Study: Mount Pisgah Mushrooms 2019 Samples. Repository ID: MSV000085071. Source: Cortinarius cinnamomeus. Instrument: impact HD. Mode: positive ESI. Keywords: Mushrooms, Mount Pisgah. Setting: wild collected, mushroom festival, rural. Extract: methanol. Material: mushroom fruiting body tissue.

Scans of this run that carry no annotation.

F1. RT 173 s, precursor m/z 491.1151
86.0671,13.21
120.0548,10.41
132.0771,4.64
136.0526,5.97
141.0782,3.38
159.0696,3.72
183.0932,3.87
187.1250,4.47
197.1103,6.16
201.1053,23.82
215.1216,10.00
229.1025,5.26
229.1388,5.20
243.1183,9.22
263.1277,5.71
311.0440,100.00
312.0469,18.88
325.0236,3.53

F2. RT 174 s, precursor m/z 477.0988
86.0666,2.21
120.0558,1.18
187.1247,2.47
215.1222,1.21
271.0448,1.20
297.0276,100.00
298.0309,19.26
299.0365,3.43
315.0394,2.04
327.0396,11.98
328.0432,2.53
371.0608,1.30

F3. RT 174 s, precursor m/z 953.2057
297.0277,100.00
298.0312,15.83
299.0320,2.55
311.0443,1.74
315.0392,28.88
316.0422,5.10
327.0398,7.37
328.0417,1.22
329.0566,1.14
345.0511,10.11
346.0551,1.52
459.0878,7.65
460.0911,2.06
477.0981,6.41
478.1005,1.69

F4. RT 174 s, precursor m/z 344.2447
72.0481,19.97
86.0668,100.00
120.0555,13.65
129.0775,12.84
132.0782,13.75
152.0480,14.72
170.0601,34.47
184.0770,14.79
185.1449,62.60
188.0726,26.46
199.1624,12.05
202.0889,20.89
229.1382,26.46
271.0465,12.98
297.0281,13.00
325.0243,57.42
326.0274,12.98
327.0386,23.97

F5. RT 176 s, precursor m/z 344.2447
70.0333,8.85
72.0495,31.25
86.0669,100.00
132.0785,10.63
152.0477,13.35
170.0596,20.35
185.1449,79.64
186.1508,5.27
188.0724,19.51
198.1286,5.36
213.1425,13.07
229.1379,11.28
231.1543,9.55
271.0470,6.73
297.0267,8.76
325.0235,40.70
326.0254,10.33
327.0374,6.93

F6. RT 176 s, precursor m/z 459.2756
70.0338,2.40
72.0496,2.40
86.0668,14.97
116.0447,2.84
120.0560,2.43
157.1110,2.64
183.0929,4.14
185.1448,6.50
187.0883,7.56
200.1217,4.16
201.1052,12.60
215.0838,2.97
228.1163,2.41
229.1020,4.47
229.1381,8.82
311.0439,100.00
312.0469,17.59
329.0568,2.56

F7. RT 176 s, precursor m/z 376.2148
70.0333,24.01
86.0663,19.56
110.0452,4.14
116.0441,3.80
120.0554,27.61
129.0771,3.59
142.0991,4.79
146.0382,4.68
166.0645,4.61
183.1292,10.52
188.0513,11.68
211.1262,3.95
217.1165,3.32
263.1248,100.00
264.1282,14.75
267.0151,22.73
339.0031,55.18
340.0060,10.63

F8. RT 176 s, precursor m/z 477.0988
86.0674,9.54
120.0550,5.57
129.0778,3.51
187.0893,5.63
187.1247,4.90
201.1040,3.08
215.1217,4.21
243.1193,4.98
263.1267,4.94
271.0462,8.09
297.0274,98.24
298.0306,18.48
299.0419,6.73
325.0244,5.19
327.0399,100.00
328.0424,20.72
329.0457,3.42
345.0525,5.52

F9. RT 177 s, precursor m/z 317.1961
70.0339,1.74
86.0661,2.40
90.0251,4.53
98.0682,15.81
102.0275,3.52
120.0549,2.69
130.0395,2.17
132.0563,7.20
144.0578,4.99
158.0957,100.00
159.0697,14.53
159.0987,7.72
160.0726,1.62
170.0389,3.63
215.0522,1.57
252.1807,2.36
270.1922,4.33
297.0270,4.33

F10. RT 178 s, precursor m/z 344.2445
70.0329,16.55
72.0496,12.63
86.0663,51.56
120.0546,22.06
129.0763,12.82
172.1116,16.19
185.1458,17.97
209.0999,18.27
229.1014,21.31
243.1550,16.35
252.9975,8.71
269.0316,13.38
271.0457,8.66
297.0278,21.31
299.0422,11.35
325.0242,100.00
326.0279,19.67
327.0372,11.17

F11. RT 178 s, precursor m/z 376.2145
70.0329,1.98
72.0492,1.16
86.0670,4.33
120.0552,8.32
166.0650,1.51
185.1450,3.57
217.1184,1.24
229.1383,6.27
263.1257,3.14
265.1386,1.02
267.0150,45.43
268.0191,5.97
324.9875,2.03
339.0034,100.00
340.0072,21.40
341.0097,3.83

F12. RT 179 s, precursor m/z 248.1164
67.0214,4.73
75.9911,4.32
81.0398,1.95
86.9591,2.12
88.9763,14.26
97.0724,2.10
99.0523,3.78
104.9725,2.79
107.0586,3.13
109.0740,17.52
110.0436,2.18
122.0009,6.02
127.0865,10.16
159.0621,100.00
160.0651,8.69
161.0593,2.42
161.0754,2.24
188.9925,3.94

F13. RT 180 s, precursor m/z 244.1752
84.0510,100.00
86.0667,50.59
95.0584,11.30
102.0634,36.55
107.0592,10.88
119.0583,10.11
121.0731,7.57
130.0413,7.45
130.0609,28.61
133.0764,7.15
140.0467,7.98
145.0800,6.98
154.0529,8.64
159.0624,11.88
168.0790,7.45
188.9924,7.39
198.1679,9.46
228.1216,11.12

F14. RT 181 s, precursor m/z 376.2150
70.0337,31.25
86.0671,15.99
98.0325,5.39
120.0549,50.00
166.0653,6.71
169.1125,2.75
183.1284,10.53
211.1253,5.67
217.1170,8.23
229.1385,40.21
230.1417,4.39
233.1469,2.92
245.1152,2.92
263.1251,100.00
264.1277,13.39
267.0155,2.97
339.0034,6.54
376.2167,4.69

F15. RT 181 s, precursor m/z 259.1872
69.0375,7.65
84.0510,3.45
86.0666,100.00
87.0697,3.80
99.0174,3.64
103.0259,3.64
120.0521,4.64
136.0355,4.57
137.0734,3.30
146.0931,27.86
155.0502,3.00
158.0939,3.06
160.0579,3.49
166.9971,3.15
185.0794,3.62
195.0741,12.27
208.9914,16.43
238.9777,5.63

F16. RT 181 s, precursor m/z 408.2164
70.0341,7.20
86.0663,13.39
109.0748,8.23
120.0549,29.49
129.0786,6.93
132.0578,9.69
136.0515,36.67
141.1036,100.00
142.1060,13.26
159.0703,11.12
244.1408,8.72
246.1187,18.86
247.1202,8.72
276.1689,86.96
277.1720,16.13
325.0230,8.58
356.0020,11.96
408.2202,16.59

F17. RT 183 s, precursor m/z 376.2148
70.0334,36.08
72.0491,16.67
84.0506,10.08
86.0671,62.55
120.0555,100.00
121.0601,11.04
132.0558,13.10
159.0691,22.36
166.0654,11.36
170.0411,15.41
183.1298,11.11
185.1450,44.02
216.1035,28.15
217.1145,12.72
229.1389,73.83
230.1402,10.44
259.0443,9.38
263.1241,51.37

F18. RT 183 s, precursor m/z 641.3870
70.0330,6.53
86.0667,9.73
155.0597,22.05
183.1300,10.52
187.0524,10.33
197.1101,6.63
199.1623,9.74
211.1269,7.55
229.1401,6.78
243.1189,18.13
256.1152,7.01
284.1116,42.72
285.1151,7.67
318.1541,8.58
343.0345,10.07
397.2007,9.59
415.2117,100.00
416.2153,24.17

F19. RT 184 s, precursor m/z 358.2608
86.0669,52.29
87.0700,3.12
132.0780,2.66
199.1621,29.32
200.1667,2.58
202.0889,2.49
213.0402,2.49
227.1597,3.17
241.0359,3.76
245.1703,2.75
267.0149,3.05
269.0299,3.37
295.0111,2.68
297.0272,12.63
323.0077,9.89
325.0243,100.00
326.0274,10.47
343.0354,10.37

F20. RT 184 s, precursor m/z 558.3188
86.0667,2.41
127.0075,28.76
128.0096,2.25
145.0203,9.72
185.0786,24.78
186.0855,7.91
215.1219,2.97
285.1142,3.91
419.2293,4.03
437.2411,12.68
438.2455,3.87
453.2361,6.32
455.2512,2.19
512.3127,4.77
514.3277,100.00
515.3305,34.23
516.3295,9.20
558.3206,2.34

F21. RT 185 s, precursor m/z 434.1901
75.9907,6.81
84.0147,3.89
99.0526,4.64
109.0746,4.03
115.9905,4.68
127.0870,14.60
129.0412,4.68
130.0256,7.22
143.9880,6.06
159.0622,100.00
160.0654,9.42
161.0592,3.99
162.0005,28.22
179.0288,23.58
202.1080,15.19
233.0432,7.93
287.1301,23.38
359.1550,8.21

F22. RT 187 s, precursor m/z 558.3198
127.0074,29.71
145.0203,10.80
185.0786,24.51
186.0856,10.39
215.1225,3.02
229.1386,3.24
285.1139,3.44
419.2306,5.97
437.2415,14.10
438.2446,4.24
453.2383,10.72
454.2396,3.05
496.3151,2.75
512.3126,7.98
513.3151,2.54
514.3279,100.00
515.3315,36.62
516.3282,8.95

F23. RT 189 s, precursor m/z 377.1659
84.0143,7.71
109.0737,5.10
120.0552,3.36
122.0013,20.41
127.0071,3.13
127.0868,12.61
130.0245,5.40
142.0088,5.56
158.0963,3.91
159.0623,100.00
160.0653,9.53
161.0597,4.00
185.0788,8.45
188.0188,8.04
202.1062,2.76
218.1216,9.63
236.1338,5.20
248.1150,3.86

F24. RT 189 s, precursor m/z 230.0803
69.0266,5.52
70.0338,6.41
99.9931,18.25
107.0579,5.57
109.0385,13.22
109.0746,6.31
124.0857,5.57
127.0075,100.00
128.0085,6.26
128.0374,7.54
142.0563,7.00
152.9882,5.42
157.0800,5.62
167.0369,6.85
168.0408,6.90
175.0914,5.52
186.0546,5.97
186.0854,6.76

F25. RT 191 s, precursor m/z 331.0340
86.0674,2.22
172.1128,2.02
199.0198,1.27
227.0536,4.51
229.0333,3.34
255.0144,1.95
255.0500,1.97
257.0305,7.98
270.0033,2.33
283.0471,3.67
285.0247,2.85
295.0127,2.46
298.0005,1.88
311.0436,32.01
312.0437,7.85
313.0233,100.00
314.0252,13.24
315.0296,2.85

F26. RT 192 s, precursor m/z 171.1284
72.0128,100.00
73.0158,3.50
83.0561,21.61
89.0412,16.80
95.0520,1.34
109.0403,1.03
115.0288,1.45
116.0355,1.07
118.9595,1.19
128.0366,1.40
130.0533,1.19
141.0455,1.95
155.0397,1.01
169.0537,1.15
171.1282,19.23

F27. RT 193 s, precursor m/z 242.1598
70.0329,4.10
72.0501,3.10
95.0565,4.69
119.0575,2.70
131.0598,3.10
133.0770,2.67
135.0222,2.69
141.0454,5.20
142.0541,4.00
148.0275,4.82
154.1387,2.56
166.0407,4.75
169.0455,3.92
181.0667,11.90
182.1342,100.00
183.1355,6.51
209.0253,3.10
242.1593,26.76

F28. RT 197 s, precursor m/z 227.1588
72.0131,11.71
86.0664,95.12
95.0196,12.16
95.0581,13.29
98.0693,28.44
114.0646,55.03
119.0592,12.61
131.0609,14.09
133.0780,15.44
154.1367,100.00
167.0170,11.15
167.0387,29.17
170.0809,10.92
174.0545,13.92
179.0517,11.54
182.1340,14.43
199.1611,17.53
227.1581,16.97

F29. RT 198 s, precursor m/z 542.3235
126.0000,2.98
127.0077,30.54
145.0210,6.71
184.0710,3.83
185.0785,85.64
186.0846,22.86
187.0764,4.19
230.0789,3.99
249.1282,3.97
321.1522,3.29
403.2334,3.28
421.2463,11.15
437.2410,3.49
480.3212,4.32
498.3325,100.00
499.3357,36.69
500.3339,8.06
542.3224,3.17

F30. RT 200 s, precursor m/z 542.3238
125.9998,2.70
127.0079,30.54
145.0202,6.29
171.0009,2.40
185.0787,80.32
186.0848,25.93
187.0803,3.50
230.0788,5.13
403.2341,3.94
421.2458,10.39
422.2491,3.10
437.2415,5.39
496.3151,6.63
497.3209,2.56
498.3321,100.00
499.3350,33.20
500.3330,7.48
542.3223,2.37

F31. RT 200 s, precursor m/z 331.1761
172.0761,22.20
173.0797,1.58
184.1500,3.34
186.0926,1.75
212.0302,1.43
227.0543,2.99
229.0336,1.60
240.0259,1.50
257.0309,3.10
267.0150,1.20
268.0230,14.05
269.0265,1.86
283.0469,4.99
296.0196,2.14
311.0436,100.00
312.0468,15.70
313.0235,37.18
314.0266,5.47

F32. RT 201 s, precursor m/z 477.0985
309.0283,100.00
310.0317,19.58
311.0337,2.68
327.0394,12.15
328.0439,2.54
393.0538,1.54
423.0648,11.58
424.0681,3.74
441.0771,9.79
442.0790,2.28

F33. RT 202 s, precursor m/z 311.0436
170.0169,1.85
184.0319,7.42
212.0296,12.19
213.0339,2.64
227.0540,14.79
237.0385,2.02
239.0190,4.02
240.0263,10.73
241.0310,1.91
255.0506,4.46
265.0362,3.20
267.0148,11.87
268.0229,64.01
269.0264,8.70
283.0462,13.43
284.0508,1.61
296.0190,7.52
311.0437,100.00

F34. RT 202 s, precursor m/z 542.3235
125.9998,2.85
127.0078,28.17
145.0200,7.27
184.0703,3.09
185.0787,79.39
186.0848,24.12
187.0791,3.21
230.0791,4.85
321.1527,3.20
403.2347,4.55
421.2453,13.88
422.2492,5.15
437.2417,3.78
480.3218,3.67
496.3163,3.36
498.3327,100.00
499.3354,35.96
500.3340,9.46

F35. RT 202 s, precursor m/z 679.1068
311.0442,16.31
312.0481,3.96
313.0466,1.22
329.0553,1.84
333.0269,100.00
334.0302,19.36
335.0342,3.04
339.0236,2.00
351.0381,56.30
352.0414,12.28
353.0447,1.91
369.0501,2.33
622.0281,1.25
633.0663,1.09
677.3452,1.12

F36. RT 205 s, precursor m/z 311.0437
170.0152,2.23
184.0321,7.89
212.0294,13.76
213.0337,1.95
227.0540,11.72
237.0381,1.86
239.0199,3.71
240.0264,10.86
241.0303,1.72
255.0503,4.54
265.0361,2.95
267.0152,10.75
268.0229,67.33
269.0268,8.86
283.0472,12.94
284.0515,1.90
296.0201,7.78
311.0436,100.00

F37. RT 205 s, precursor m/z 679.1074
311.0436,22.35
312.0471,5.40
313.0475,1.66
329.0554,1.93
333.0266,100.00
334.0299,19.49
335.0313,2.85
339.0214,3.05
351.0377,56.84
352.0420,12.78
353.0442,1.81
369.0525,2.26
622.0259,1.23
633.0762,1.19
651.0812,1.35
677.3358,2.37

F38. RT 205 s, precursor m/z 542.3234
127.0069,29.96
128.0089,4.06
145.0207,8.41
185.0785,46.00
186.0855,20.84
236.1329,3.71
403.2331,3.50
421.2454,19.13
422.2501,5.11
436.2273,4.87
437.2404,15.75
480.3221,3.43
495.3047,5.73
496.3135,17.85
497.3169,5.22
498.3327,100.00
499.3348,29.96
500.3337,10.32

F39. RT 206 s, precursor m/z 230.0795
69.0249,6.77
77.0079,4.95
81.0144,4.95
94.0246,12.82
95.0568,8.23
99.9940,8.67
105.0038,5.97
105.0412,7.43
108.0604,4.88
109.0740,6.19
121.0753,5.32
127.0066,100.00
129.0034,5.68
131.0594,9.91
146.0760,5.90
186.0879,4.88
187.0538,15.73

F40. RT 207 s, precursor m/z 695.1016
309.0281,3.79
311.0439,10.31
327.0393,19.90
328.0425,5.56
329.0494,3.96
333.0293,3.15
345.0499,1.88
349.0227,100.00
349.1891,9.07
350.0268,19.40
350.1932,2.47
351.0292,4.34
351.2036,2.11
355.0189,2.17
367.0341,11.61
368.0369,3.15
621.0673,2.12
691.0411,3.24

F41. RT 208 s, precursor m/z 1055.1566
327.0399,35.62
328.0430,14.25
329.0454,3.02
345.0511,15.33
346.0543,6.93
347.0567,1.80
349.0229,97.75
350.0258,17.41
351.0290,2.79
365.0954,1.20
367.0343,100.00
368.0375,19.08
369.0399,2.86
369.2148,2.07
709.0517,5.40
710.0549,1.89
711.0956,1.10
727.0620,1.54

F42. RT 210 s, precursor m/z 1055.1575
327.0396,24.71
328.0431,9.94
329.0447,2.24
345.0511,14.36
346.0541,5.26
347.0569,1.77
349.0229,80.91
350.0262,13.72
351.0263,2.27
365.0988,1.16
367.0340,100.00
368.0373,20.36
369.0396,3.37
369.2141,1.42
709.0524,3.27
710.0572,1.23
711.0858,1.04
727.0615,2.35

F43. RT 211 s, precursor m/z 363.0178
245.9919,1.73
261.0163,1.48
273.9894,1.38
301.9861,15.88
302.9893,2.92
303.9839,5.56
309.0271,2.24
317.0111,4.27
319.0084,1.53
329.9828,2.80
345.0066,100.00
346.0099,15.99
347.0038,29.22
348.0054,3.10
349.0213,5.60
363.0203,1.29

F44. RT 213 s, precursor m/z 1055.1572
327.0396,32.03
328.0434,12.26
329.0476,2.98
345.0506,12.83
346.0552,5.26
347.0574,1.29
349.0228,100.00
350.0268,17.92
351.0283,3.04
365.0988,2.06
367.0340,97.27
368.0384,16.99
369.0398,3.08
709.0500,3.30
710.0566,1.13

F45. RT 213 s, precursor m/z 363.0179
245.9932,1.11
261.0168,1.32
273.9904,1.42
297.0270,1.43
301.9861,15.60
302.9893,2.32
303.9838,4.33
317.0106,3.93
319.0073,1.12
329.9825,2.87
345.0065,100.00
346.0098,16.50
347.0043,29.91
348.0070,3.39
349.0214,1.16
363.0178,1.29

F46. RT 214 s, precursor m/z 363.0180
245.9930,1.36
261.0169,1.66
273.9897,1.92
289.0137,1.04
297.0284,1.01
298.9990,1.02
301.9864,19.78
302.9891,3.11
303.9840,5.56
317.0101,4.67
319.0083,1.52
329.9827,3.39
331.9805,1.04
345.0067,100.00
346.0097,15.94
347.0043,29.32
348.0071,3.24
363.0189,1.04

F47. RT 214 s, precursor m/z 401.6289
125.9992,18.95
127.0066,4.73
132.0775,4.30
170.0559,7.56
185.0791,100.00
186.0821,14.55
227.1320,4.24
228.1421,4.23
229.0707,14.75
250.1284,8.90
288.1140,3.59
348.9979,14.27
350.0001,6.01
372.9866,17.41
373.9843,6.29
399.1678,4.03
399.2025,4.64
399.2785,10.00

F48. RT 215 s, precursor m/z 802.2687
184.0705,6.34
297.0268,7.98
327.0407,14.60
345.0064,23.16
346.0106,5.27
347.0049,6.64
409.0120,16.71
441.0394,8.84
513.1501,4.89
545.1812,10.76
573.1733,15.77
574.1780,22.18
575.1900,8.18
699.2030,16.33
700.2079,6.54
758.2750,100.00
759.2811,39.31
760.2816,14.53

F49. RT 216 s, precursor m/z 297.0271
115.0292,2.99
129.0447,2.42
141.0466,4.68
157.0423,8.48
159.0228,4.35
167.0271,2.92
171.0224,5.83
185.0402,8.97
195.0257,2.84
199.0204,3.91
213.0374,53.61
214.0405,4.62
227.0177,13.04
241.0336,7.02
245.0294,7.76
269.0310,11.49
295.2357,4.67
297.0272,100.00

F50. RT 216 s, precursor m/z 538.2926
127.0073,13.64
145.0204,9.59
179.0438,3.43
209.0970,10.52
291.1822,3.96
297.0268,4.09
417.2125,4.96
433.2098,4.93
435.2257,100.00
436.2285,32.35
437.2344,12.43
438.2431,3.69
451.2208,6.41
492.2827,4.61
494.3010,71.63
495.3045,22.50
496.3107,13.23
538.2958,3.87

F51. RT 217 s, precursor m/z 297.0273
81.0399,3.93
141.0461,6.46
143.0259,3.63
157.0434,9.21
159.0216,6.02
167.0287,4.64
171.0235,8.43
185.0403,10.31
195.0265,3.69
199.0205,4.53
213.0373,60.25
214.0401,7.36
227.0178,15.41
241.0342,9.70
245.0292,8.86
269.0309,14.51
277.2018,3.57
297.0273,100.00

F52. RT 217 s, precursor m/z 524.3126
125.9992,4.99
127.0073,19.69
185.0785,100.00
186.0852,39.55
187.0853,5.64
230.0795,18.27
231.0835,2.47
403.2350,9.20
404.2378,2.50
421.2456,61.04
422.2493,16.67
423.2488,4.97
447.2248,2.32
465.2371,9.54
466.2400,2.99
480.3215,23.84
481.3248,7.50
482.3252,2.20

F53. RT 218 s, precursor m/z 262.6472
81.0395,8.70
93.0412,7.68
95.0567,9.17
105.0431,7.53
119.0609,6.64
127.0073,100.00
128.0094,7.64
133.0772,7.23
147.0939,5.70
152.9882,6.81
165.0266,7.38
170.1068,5.53
171.0021,16.56
185.0790,18.87
186.0865,74.41
187.0887,7.68
230.0792,23.41
261.1278,5.46

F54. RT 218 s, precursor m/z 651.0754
185.0799,6.32
277.2032,8.50
293.2000,13.23
297.0272,63.53
298.0312,31.37
299.0330,13.82
319.0101,62.26
320.0158,13.84
325.0093,18.58
337.0224,100.00
338.0247,24.73
355.0365,10.68
421.2512,7.53
631.0217,6.60
648.3476,6.06
649.0303,9.36
649.3002,7.20
649.3560,10.36

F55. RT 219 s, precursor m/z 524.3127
127.0077,10.21
185.0785,4.25
186.0843,1.34
249.0906,3.68
267.1028,2.18
403.2344,5.21
404.2389,1.37
421.2462,100.00
422.2497,28.96
423.2472,7.67
424.2467,1.27
437.2428,2.40
465.2382,1.54
480.3214,39.72
481.3245,13.78
482.3234,3.72

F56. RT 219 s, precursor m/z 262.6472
91.0254,10.39
93.0413,10.00
95.0575,9.20
107.0584,8.11
119.0594,9.66
124.9918,8.73
127.0076,100.00
151.0100,11.25
152.9893,10.73
165.0265,17.96
171.0018,31.45
179.0430,9.91
186.0868,40.19
219.0783,7.98
230.0790,23.12
233.0947,17.66
247.1114,10.96
261.1279,13.79

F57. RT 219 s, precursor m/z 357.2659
72.0493,16.09
84.0505,40.53
86.0315,7.30
88.0104,9.55
95.0584,10.40
127.0090,6.62
132.0412,17.25
137.0353,7.41
142.0617,9.55
144.0786,20.63
145.0798,6.96
169.1488,10.91
196.1866,8.68
198.1665,88.92
200.1097,100.00
201.1094,10.00
243.1539,12.62
341.0542,7.64

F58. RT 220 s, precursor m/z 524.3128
127.0076,13.50
185.0785,5.15
186.0848,1.80
249.0910,3.50
263.1079,2.55
267.1025,1.88
281.1193,1.92
298.1817,1.80
403.2335,7.25
404.2387,1.86
421.2460,100.00
422.2492,30.10
423.2469,8.46
437.2425,3.12
465.2363,1.85
480.3216,40.99
481.3246,13.51
482.3245,4.06

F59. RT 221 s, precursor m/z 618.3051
177.0134,16.92
259.0982,8.15
277.2037,8.28
282.0392,100.00
283.0434,15.45
291.1835,22.99
300.0510,12.47
304.0227,37.77
322.0318,21.45
323.1577,7.20
349.1740,8.75
393.9636,8.36
413.9728,8.00
469.2312,25.10
475.9879,7.01
477.9826,16.25
540.0037,46.48
558.0142,11.71

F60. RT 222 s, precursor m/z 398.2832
70.0333,4.75
112.0491,11.36
182.1344,16.61
184.1511,5.60
194.0988,8.54
212.1471,5.99
224.1482,11.79
226.1654,8.40
240.1808,15.06
254.1606,100.00
255.1654,15.36
284.1713,5.97
286.1881,12.05
378.9691,10.59
380.2704,6.36
380.9675,8.54
396.2668,29.52
398.2830,79.25

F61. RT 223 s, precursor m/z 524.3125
127.0078,39.40
128.0107,3.85
145.0206,8.19
185.0783,40.87
186.0852,17.54
239.1071,6.82
298.1811,9.06
403.2347,14.38
421.2458,24.61
422.2502,7.31
423.2558,4.37
462.3081,6.62
478.3060,3.67
480.3205,100.00
481.3245,34.52
482.3362,26.61
483.3357,4.64
522.3087,4.83

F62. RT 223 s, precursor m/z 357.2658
86.0671,3.90
95.0571,5.42
119.0591,2.77
121.0766,3.90
130.0984,9.45
156.1173,3.01
180.1550,9.21
198.1669,100.00
199.1693,18.26
289.9848,3.24
305.0099,16.43
310.0145,3.53
317.9821,4.57
319.0280,3.05
323.0446,37.62
324.0457,6.12
333.0040,5.93
341.0566,11.79

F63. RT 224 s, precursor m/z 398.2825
86.0302,28.32
98.0322,13.50
112.0493,20.98
124.0497,11.72
182.1349,17.00
208.1515,26.83
212.1475,19.82
224.1474,18.55
225.1797,100.00
226.1813,15.31
228.1431,19.14
240.1806,16.36
254.1611,70.12
255.1630,11.24
286.1888,15.83
378.9671,20.48
396.2667,65.53
398.2835,58.30

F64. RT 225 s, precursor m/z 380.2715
154.1370,2.45
182.1344,100.00
183.1376,13.06
206.1735,3.77
305.0104,12.13
306.0150,2.29
307.0070,4.14
317.9834,5.37
333.0060,13.02
334.0090,2.20
335.0049,3.82
361.0027,30.00
362.0065,8.11
362.2601,3.99
362.9992,12.96
364.9528,7.64
378.2563,2.41
380.2712,18.10

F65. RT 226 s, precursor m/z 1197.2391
282.0397,100.00
283.0432,17.05
284.0453,2.25
299.0428,2.05
300.0512,68.26
301.0547,11.97
302.0572,1.48
581.1064,4.21
582.1105,1.60
599.1171,1.42

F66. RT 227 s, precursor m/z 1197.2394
282.0398,100.00
283.0434,16.21
284.0446,2.42
299.0430,1.86
300.0511,67.68
301.0550,11.85
302.0574,1.51
581.1077,4.34
582.1100,1.57
599.1151,1.42

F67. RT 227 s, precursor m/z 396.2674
70.0331,3.84
83.0557,7.15
96.0524,8.69
98.0681,4.15
111.0537,4.57
112.0491,9.01
157.0650,4.28
182.1333,4.77
196.1510,6.37
224.1479,81.35
225.1523,9.48
252.1455,10.06
254.1609,10.70
282.1575,8.18
312.1702,8.61
378.2584,4.53
378.9692,5.69
396.2666,100.00

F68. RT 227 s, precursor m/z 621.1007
282.0401,12.98
283.0426,9.69
284.0443,5.28
304.0227,100.00
305.0264,19.75
322.0336,75.05
323.0365,12.04
331.9445,4.08
351.9513,3.33
393.9633,9.04
413.9709,4.65
415.9644,6.49
455.9815,6.31
475.9882,5.55
477.9860,14.55
540.0042,40.19
541.0056,4.25
558.0144,12.98

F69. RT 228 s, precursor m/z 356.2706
86.0684,5.65
95.0561,6.00
100.0476,9.19
105.0422,5.08
107.0592,6.38
127.0082,6.25
139.0491,4.58
184.1504,100.00
185.1555,7.80
194.0829,4.74
195.0937,4.42
282.0359,4.42
308.2091,5.46
313.0628,12.35
330.9922,4.67
341.0559,10.93
353.2184,4.48
354.2238,40.89

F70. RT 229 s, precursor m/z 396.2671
70.0333,6.41
83.0549,9.44
96.0527,9.80
111.0536,7.55
112.0488,7.22
157.0634,6.96
182.0251,9.46
196.1519,7.33
220.0802,5.55
224.1477,71.00
225.1513,13.07
252.1446,20.36
254.1611,13.82
282.1567,9.29
312.1693,9.05
378.9688,32.81
380.9656,12.99
396.2670,100.00

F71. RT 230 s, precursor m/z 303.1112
203.0520,5.63
204.0602,37.35
218.0768,9.92
219.0851,24.93
225.0740,11.49
226.0823,8.68
227.0539,11.05
242.0785,26.93
243.0858,14.40
246.0739,12.02
257.1031,52.25
258.1060,7.57
261.0983,100.00
262.1015,12.93
270.0751,23.80
285.0999,57.42
286.1031,7.65
303.1107,13.38

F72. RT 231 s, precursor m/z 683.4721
349.1908,3.33
350.1926,2.58
351.2055,14.03
352.2094,3.12
353.2208,100.00
354.2240,20.18
355.2274,3.40
369.1880,1.73

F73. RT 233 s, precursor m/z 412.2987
83.0555,2.38
154.1367,1.97
157.0645,2.37
182.1344,100.00
183.1378,10.60
184.1494,6.77
238.1644,9.27
252.1822,3.00
254.1607,2.01
254.1954,3.06
283.0473,2.30
293.1980,2.40
298.1912,3.79
300.2049,2.82
380.2716,11.15
381.2748,3.36
410.2819,2.49
412.2985,20.69

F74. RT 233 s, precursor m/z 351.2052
93.0409,7.00
105.0421,8.36
107.0580,8.22
109.0726,6.65
119.0586,6.76
121.0740,8.36
143.0621,6.90
145.0769,8.70
147.0943,11.25
161.0729,7.17
171.0972,14.66
173.1133,6.76
185.0787,7.00
189.1269,6.86
235.1354,10.06
330.9907,14.38
349.1870,39.79
351.2048,100.00
